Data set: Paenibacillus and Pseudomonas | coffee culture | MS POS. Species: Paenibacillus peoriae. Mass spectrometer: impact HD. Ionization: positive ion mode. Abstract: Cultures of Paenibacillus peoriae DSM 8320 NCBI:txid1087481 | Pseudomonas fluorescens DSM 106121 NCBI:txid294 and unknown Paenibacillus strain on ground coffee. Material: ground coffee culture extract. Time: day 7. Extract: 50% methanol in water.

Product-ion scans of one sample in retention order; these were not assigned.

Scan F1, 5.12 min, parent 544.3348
86.0487 5
104.0632 18
146.9462 20
195.0599 3
339.2764 18
340.2801 4
441.2287 3
461.1982 24
462.2004 5
485.2583 100
486.2604 24
487.2607 4
541.3245 3
544.3325 15

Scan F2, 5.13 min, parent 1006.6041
195.0588 3
438.2896 3
461.2024 3
477.3055 3
496.3363 3
518.3182 2
522.3516 4
544.3390 3
893.5142 3
1002.6060 2
1003.6127 3
1004.5463 2
1004.6191 3
1006.6064 100

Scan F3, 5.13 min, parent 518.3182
86.0485 7
104.0633 27
124.9609 6
146.9471 8
184.0440 100
185.0485 4
258.0909 3
313.2603 7
339.2765 4
459.2419 31
460.2465 7
473.1926 8
504.3402 3
518.3212 5

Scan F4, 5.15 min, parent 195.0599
83.0122 6
108.9975 4
110.0291 22
123.0029 13
138.0295 100
139.0328 6
195.0600 28

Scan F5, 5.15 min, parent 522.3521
86.0490 5
104.0636 15
124.9606 5
184.0440 100
185.0476 6
258.0885 2
339.2750 3
504.3406 3
522.3524 14

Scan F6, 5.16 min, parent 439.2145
95.0412 3
123.0759 3
154.9761 2
160.0443 3
161.0265 2
176.9630 37
194.9762 4
195.0627 5
266.0840 2
289.1367 2
339.2788 4
437.1886 6
437.2317 3
439.2150 100

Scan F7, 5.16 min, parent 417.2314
81.0216 9
95.0410 14
98.9395 40
107.0425 6
109.0590 22
119.0464 7
123.0766 14
133.0631 8
151.1119 6
154.9767 100
161.1012 8
245.2074 11
263.2153 34
264.2205 6

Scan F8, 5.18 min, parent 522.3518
86.0489 5
104.0639 17
105.0674 2
124.9608 8
184.0441 100
185.0466 7
258.0909 2
339.2765 3
504.3385 3
522.3510 12

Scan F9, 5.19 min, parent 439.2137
81.0201 3
95.0404 5
142.0480 3
154.9788 3
175.0816 3
176.9619 22
195.0612 10
209.1386 4
277.1262 3
337.1923 3
339.2800 5
436.3081 3
437.2016 15
439.2166 100

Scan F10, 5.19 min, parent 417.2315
81.0217 20
93.0237 11
95.0400 22
97.0189 7
98.9392 40
107.0424 9
109.0579 14
137.0958 7
149.0997 14
154.9763 100
195.0598 16
245.2048 14
263.2163 34
415.2341 10

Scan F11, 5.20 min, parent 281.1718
91.0079 13
105.0265 40
119.0443 17
131.0124 14
133.0262 34
147.0450 16
147.0821 100
148.0841 13
157.0309 14
159.0477 8
159.0848 12
173.0654 40
225.1037 8
281.1720 27

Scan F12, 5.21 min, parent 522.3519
86.0488 5
104.0638 21
124.9607 6
184.0439 100
185.0479 6
195.0611 2
258.0912 2
339.2761 4
504.3408 3
522.3539 17

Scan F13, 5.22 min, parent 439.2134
95.9994 13
139.0740 10
148.9881 7
154.9764 10
176.9623 47
195.0599 20
209.1400 10
276.0981 7
325.1956 21
339.2773 22
436.3133 8
437.1974 100
437.2934 15
439.2147 95

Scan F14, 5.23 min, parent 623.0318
195.0589 8
331.9395 9
351.9496 8
393.9611 19
413.9677 11
415.9623 12
455.9851 10
461.1950 8
475.9871 22
477.9858 34
540.0037 90
541.0045 10
558.0143 35
623.0320 100

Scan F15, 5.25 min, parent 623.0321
331.9419 10
351.9457 6
393.9589 15
413.9662 11
415.9623 10
455.9801 12
461.1985 6
475.9879 15
477.9825 28
540.0038 80
541.0052 13
558.0179 27
559.0168 6
623.0316 100

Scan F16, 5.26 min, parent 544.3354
104.0640 20
146.9473 25
195.0587 14
337.2592 16
339.2785 19
461.1953 60
462.2037 16
463.2018 6
485.2589 100
486.2617 29
487.2779 6
541.3052 11
542.3151 7
544.3356 19

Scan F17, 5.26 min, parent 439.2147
95.0389 6
119.0422 6
121.0650 7
154.9767 9
172.9915 6
176.9616 22
195.0586 16
209.1394 6
297.0452 7
339.2734 30
436.3040 5
437.1977 100
437.3047 7
439.2132 81

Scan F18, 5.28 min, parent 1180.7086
184.0425 2
195.0629 1
295.1842 2
399.2104 1
477.3040 2
478.3109 2
576.3775 1
577.3755 2
648.4194 1
669.4043 1
761.5059 1
1177.6509 1
1178.6727 2
1180.7090 100

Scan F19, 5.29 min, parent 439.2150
98.9401 4
107.9224 4
133.0617 4
141.0643 5
154.9759 7
160.0442 5
176.9621 8
195.0594 9
306.2668 5
339.2779 5
436.2838 6
437.1974 100
437.2999 5
439.2170 47

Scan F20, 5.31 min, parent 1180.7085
163.0086 2
195.0605 2
295.1880 1
395.2625 1
477.2977 2
478.3043 1
576.3699 2
577.3792 2
586.3437 1
648.4202 1
874.5886 1
1177.6886 2
1178.6742 1
1180.7072 100

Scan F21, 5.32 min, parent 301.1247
105.0276 28
107.0440 41
119.0445 63
131.0475 24
145.0652 100
163.0798 25
169.0701 71
183.0887 25
191.0796 44
197.1049 29
225.1401 94
226.1450 22
253.1742 29
299.1856 36

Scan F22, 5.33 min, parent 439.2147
124.8999 4
154.9769 5
163.0088 4
176.9635 13
187.0757 3
195.0616 7
215.0838 2
231.1011 2
266.2352 2
319.2047 3
325.1985 2
339.2776 3
437.1974 100
439.2164 35

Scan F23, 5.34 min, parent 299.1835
105.0269 24
107.0440 22
119.0456 81
145.0654 100
157.0681 18
163.0799 32
169.0695 77
191.0761 38
197.1049 43
225.1396 86
226.1420 19
253.1743 42
282.2614 18
299.1829 61

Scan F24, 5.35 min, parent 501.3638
160.0430 100
161.0461 9
175.0547 5
176.0383 10
177.0724 5
193.0613 5
195.0598 10
341.2017 4
438.3305 4
466.3309 4
483.3596 13
485.3771 4
499.2592 8
499.3236 7

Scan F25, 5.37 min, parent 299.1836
105.0267 27
107.0437 20
119.0455 64
131.0471 17
145.0652 100
163.0799 25
169.0701 55
183.0873 23
191.0781 33
197.1050 31
225.1393 76
243.1171 15
253.1749 25
299.1843 34

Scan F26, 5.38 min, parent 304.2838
91.0079 97
204.0421 5
212.2108 100
213.2175 20
240.0765 5
304.2839 65

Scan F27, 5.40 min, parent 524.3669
86.0486 6
104.0636 19
124.9606 6
184.0437 100
185.0486 6
341.2953 4
437.1966 2
506.3549 2
524.3689 15

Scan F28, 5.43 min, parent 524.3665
86.0486 5
104.0631 19
124.9605 6
184.0440 100
185.0484 5
341.2902 4
437.1972 3
506.3552 3
524.3667 19

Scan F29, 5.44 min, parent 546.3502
104.0638 36
120.9475 7
134.9663 11
146.9460 35
195.0605 22
341.2943 20
461.1968 12
463.2172 22
464.2234 9
485.2503 9
487.2736 100
488.2745 30
489.2782 7
546.3468 21

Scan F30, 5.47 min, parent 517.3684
104.9505 1
160.0450 1
163.0042 1
184.0447 2
186.9667 2
195.0608 2
437.1979 7
459.2438 1
475.2047 2
514.2018 1
514.3068 1
515.2437 1
515.3288 1
517.3666 100

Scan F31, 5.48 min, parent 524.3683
86.0486 6
104.0637 24
124.9610 3
134.9656 3
184.0439 100
185.0483 5
195.0596 5
341.2904 3
437.1986 3
463.2100 4
506.3526 4
521.2689 10
522.3561 3
524.3701 14

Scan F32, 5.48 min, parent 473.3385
160.0418 2
160.9873 1
195.0609 5
251.0258 12
252.0284 1
301.1931 1
305.1438 1
307.0924 12
308.1009 2
343.2099 2
363.1628 13
364.1619 3
471.3020 2
473.3397 100

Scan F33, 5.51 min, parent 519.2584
104.0638 3
161.0463 1
184.0441 8
195.0587 4
307.0963 1
363.1620 2
437.1981 5
438.2016 2
463.2192 2
475.2024 2
516.1863 1
517.2908 2
517.3670 24
519.2570 100

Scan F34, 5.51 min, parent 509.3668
121.0603 3
195.0596 51
196.0608 4
227.0442 4
228.0600 4
241.0627 4
315.1459 3
334.1358 4
337.2691 5
465.2960 4
507.1544 4
507.2412 5
507.3257 21
509.3655 100

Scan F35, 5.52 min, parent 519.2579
104.0610 1
124.8953 1
160.0440 1
163.0063 1
184.0439 6
186.9658 1
195.0591 1
363.1582 1
437.1902 3
438.1982 1
463.2210 1
475.2092 1
517.3682 18
519.2565 100

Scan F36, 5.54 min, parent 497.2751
124.9609 3
159.0592 2
169.0125 2
184.0448 9
195.0602 8
196.0577 3
330.1961 2
437.1950 4
441.2093 31
442.2135 9
494.3304 4
495.2435 2
495.3388 6
497.2732 100

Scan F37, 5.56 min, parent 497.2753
104.0638 1
160.9851 1
184.0436 9
195.0579 4
196.0636 1
385.1483 2
441.2076 24
442.2126 4
443.2125 2
470.2333 1
494.2998 2
495.3209 3
497.2745 100

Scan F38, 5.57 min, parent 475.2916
174.9860 4
195.0616 3
218.9993 3
251.0259 94
252.0298 13
307.0933 100
308.0945 20
325.1022 4
363.1603 81
364.1644 19
365.1739 2
419.2279 8
420.2297 3
473.3394 26

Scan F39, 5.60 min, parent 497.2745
104.0658 3
104.9487 6
134.9727 5
184.0433 11
195.0582 7
274.1233 3
305.2321 5
437.1945 4
441.1607 3
441.2123 39
442.2155 7
495.3296 7
497.2753 100

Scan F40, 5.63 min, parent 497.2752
123.0395 6
134.9641 6
184.0440 23
186.9634 7
188.0365 6
195.0587 19
305.2249 5
309.1073 7
374.2626 5
434.2944 5
441.2131 21
442.2112 9
497.2720 100

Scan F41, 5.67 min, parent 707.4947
128.9140 3
184.0494 4
186.9665 12
195.0594 18
228.9612 3
268.9764 6
320.2395 4
353.1393 3
463.2090 3
704.5037 3
705.2424 3
705.4001 4
705.4962 14
707.4932 100

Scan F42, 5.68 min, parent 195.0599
83.0122 6
108.9975 4
110.0289 24
123.0030 12
138.0295 100
139.0324 6
195.0599 31

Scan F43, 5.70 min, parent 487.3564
132.0024 1
134.9651 2
160.0425 12
161.0468 2
195.0578 1
305.1483 1
485.3727 1
487.3556 100

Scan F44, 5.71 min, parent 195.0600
83.0123 7
108.9973 4
110.0291 23
123.0031 13
138.0296 100
139.0315 5
195.0601 32

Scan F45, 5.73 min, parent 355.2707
72.0304 4
79.0075 6
93.0257 4
95.0394 8
104.9500 6
123.0755 4
163.0056 10
186.9668 5
195.0637 5
263.2185 5
307.2474 7
308.2506 10
353.3105 3
355.2693 100

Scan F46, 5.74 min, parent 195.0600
83.0123 6
108.9973 3
110.0292 21
123.0033 14
138.0296 100
139.0325 6
195.0600 27

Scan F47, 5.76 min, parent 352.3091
72.0303 33
79.0066 5
81.0212 16
90.0452 29
95.0401 13
104.9494 29
109.0598 9
119.0448 6
123.0762 4
163.0078 4
186.9665 8
307.2468 100
308.2496 19
352.3087 36

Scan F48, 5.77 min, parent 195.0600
83.0121 6
108.9979 4
110.0291 23
123.0034 13
138.0295 100
139.0323 7
195.0599 28

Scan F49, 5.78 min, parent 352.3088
72.0297 21
81.0217 10
90.0448 22
95.0398 14
104.9494 31
109.0594 8
121.0620 3
123.0769 3
135.0804 6
186.9674 7
307.2473 100
308.2513 16
350.2714 5
352.3080 32

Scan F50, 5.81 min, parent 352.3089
67.0014 8
72.0298 48
81.0213 25
90.0448 34
95.0404 22
104.9490 46
109.0585 16
121.0619 11
133.0618 7
186.9675 10
195.0609 8
307.2473 100
308.2519 22
352.3083 31

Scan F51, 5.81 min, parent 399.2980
109.0603 5
120.9459 5
160.9840 5
195.0578 4
283.2451 8
293.0749 4
307.2449 11
399.3014 100

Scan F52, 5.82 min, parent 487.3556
134.9649 2
156.9575 2
160.0417 11
160.9870 4
161.0444 3
176.9837 2
177.0703 2
181.0513 2
195.0603 11
485.1081 3
485.3177 2
487.3559 100

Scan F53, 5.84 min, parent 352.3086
67.0007 6
72.0296 18
81.0200 11
90.0443 31
95.0399 23
104.9491 86
107.0426 6
109.0598 8
186.9665 27
195.0571 11
307.2464 100
308.2529 13
350.2707 10
352.3081 22

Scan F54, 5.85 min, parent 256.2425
88.0284 16
95.0399 4
100.0297 3
102.0479 8
104.9477 3
116.0674 3
158.1223 4
175.0030 8
200.1736 6
230.0543 3
254.1539 5
256.2422 100

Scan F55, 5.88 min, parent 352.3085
72.0287 23
83.0373 9
90.0434 26
95.0400 25
104.9492 92
109.0598 10
133.0652 9
138.0308 7
186.9661 38
195.0636 14
307.2469 100
308.2513 19
350.2693 11
352.3090 32

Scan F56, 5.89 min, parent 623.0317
195.0590 9
331.9377 6
351.9447 6
393.9598 18
413.9673 11
415.9642 15
455.9790 18
457.9751 6
475.9884 20
477.9840 37
540.0027 91
541.0076 11
558.0143 31
623.0329 100

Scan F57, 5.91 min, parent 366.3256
81.0207 5
95.0407 6
99.0010 3
109.0578 7
120.9502 3
195.0603 2
307.2478 100
308.2510 22
366.3258 13

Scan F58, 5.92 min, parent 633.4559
160.9843 2
184.8595 3
195.0609 13
195.1116 2
304.2434 8
305.1097 2
305.2248 2
353.2545 37
354.2548 3
355.2602 2
383.2021 4
466.2315 2
631.4091 3
633.4578 100

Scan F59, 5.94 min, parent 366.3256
67.0022 2
81.0219 5
83.0388 2
93.0235 2
95.0404 12
107.0434 3
109.0587 4
120.9464 4
121.0617 2
123.0772 3
307.2473 100
308.2511 19
309.2504 3
366.3258 16

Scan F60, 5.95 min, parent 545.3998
104.9479 1
134.9619 1
160.9873 2
184.8613 1
195.0588 2
228.9584 1
325.1966 2
353.2544 1
383.2069 19
384.2115 4
465.2285 3
483.1263 1
483.2518 1
545.3997 100
